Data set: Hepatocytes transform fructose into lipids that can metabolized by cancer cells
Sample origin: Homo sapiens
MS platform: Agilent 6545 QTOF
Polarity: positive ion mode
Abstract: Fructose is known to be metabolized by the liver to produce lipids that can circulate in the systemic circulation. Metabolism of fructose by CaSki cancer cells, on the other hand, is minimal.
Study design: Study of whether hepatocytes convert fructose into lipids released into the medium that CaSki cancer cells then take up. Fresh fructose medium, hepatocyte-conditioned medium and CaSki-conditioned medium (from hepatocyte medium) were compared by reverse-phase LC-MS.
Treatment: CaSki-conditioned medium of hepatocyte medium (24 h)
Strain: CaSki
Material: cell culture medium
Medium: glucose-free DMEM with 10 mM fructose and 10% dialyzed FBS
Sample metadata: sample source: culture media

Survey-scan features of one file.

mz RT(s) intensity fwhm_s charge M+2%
257.3 599 3.1e2 7 - -
563.6 600 3.4e2 10 - -
616.0 602 3.7e2 13 - -
936.6 602 3.1e2 9 - -
748.8 602 4.4e2 3 - -
703.5 603 4.2e2 36 - -
660.0 603 4.0e2 16 - -
908.5 604 2.5e2 4 - -
682.0 604 3.4e2 8 - -
484.4 604 3.4e2 20 - -
637.5 605 5.5e2 20 - -
748.8 605 5.0e2 4 - -
1012.7 605 4.0e2 83 - -
593.9 605 3.3e2 3 - -
682.7 606 3.0e2 3 - -
390.9 607 3.5e2 6 - -
571.9 607 3.1e2 2 - -
563.6 609 5.8e2 14 - -
748.6 609 5.5e2 11 - -
704.0 609 3.6e2 9 - -
458.4 610 5.4e2 5 - -
228.2 610 4.3e2 9 - -
1166.7 610 2.8e2 5 - -
770.0 611 4.1e2 3 - -
257.3 611 6.2e2 10 - -
434.8 611 4.8e2 33 - -
654.8 612 3.0e2 4 - -
265.3 612 5.7e2 10 - -
412.9 612 4.8e2 90 - -
682.8 612 3.7e2 6 - -
808.8 612 3.0e2 5 - -
279.2 613 3.5e2 3 - -
564.6 613 2.9e2 4 - -
936.6 613 2.5e2 8 - -
262.3 613 5.6e2 8 - -
456.8 613 5.0e2 139 - -
632.8 613 4.0e2 32 - -
302.2 613 3.9e2 5 - -
214.9 614 5.6e2 26 - -
278.2 614 3.6e2 7 - -
1144.7 614 3.6e2 16 - -
250.2 614 4.5e2 3 - -
610.8 614 3.9e2 41 - -
565.6 615 4.9e2 6 - -
523.3 615 3.2e2 5 - -
672.4 615 3.3e2 6 - -
236.9 616 4.9e2 32 - -
748.0 617 3.4e2 4 - -
703.5 617 2.7e2 6 - -
682.8 618 2.9e2 4 - -
747.5 620 4.1e2 9 - -
726.8 620 3.4e2 3 - -
725.5 621 5.9e2 8 - -
571.9 621 3.4e2 6 - -
224.9 621 3.0e2 4 - -
440.4 622 2.5e2 3 - -
616.0 623 4.7e2 13 - -
473.4 623 4.8e2 17 - -
726.0 625 5.1e2 10 - -
672.4 625 2.5e2 6 - -
458.4 626 5.9e2 7 - -
224.9 627 4.0e2 12 - -
748.8 628 5.6e2 9 - -
654.8 628 3.2e2 9 - -
892.5 628 3.0e2 21 - -
792.8 629 6.4e2 11 - -
704.5 629 5.9e2 12 - -
716.4 629 4.2e2 6 - -
880.7 629 3.5e2 4 - -
1166.7 630 2.9e2 6 - -
610.8 630 3.5e2 8 - -
682.6 630 3.3e2 7 - -
593.9 631 3.9e2 11 - -
682.7 631 3.9e2 5 - -
332.3 633 4.8e2 7 - -
505.4 634 3.7e2 6 - -
293.3 634 4.3e2 4 - -
593.9 635 4.3e2 6 - -
725.5 636 2.9e2 5 - -
473.4 639 4.0e2 6 - -
848.5 640 4.3e2 33 - -
748.8 641 5.6e2 10 - -
632.8 641 3.8e2 20 - -
936.6 641 2.4e2 3 - -
505.4 641 4.3e2 8 - -
880.7 641 2.4e2 4 - -
383.4 642 5.6e2 4 - -
549.9 642 3.9e2 8 - -
224.9 644 3.5e2 6 - -
610.8 644 3.1e2 18 - -
572.4 645 5.3e2 81 - -
672.4 645 3.0e2 3 - -
864.5 645 2.7e2 5 - -
484.4 646 4.0e2 19 - -
880.7 646 2.7e2 6 - -
748.8 646 5.2e2 9 - -
1034.7 648 2.6e2 4 - -
704.5 648 4.2e2 32 - -
257.2 649 3.2e2 6 - -
549.9 649 4.1e2 4 - -
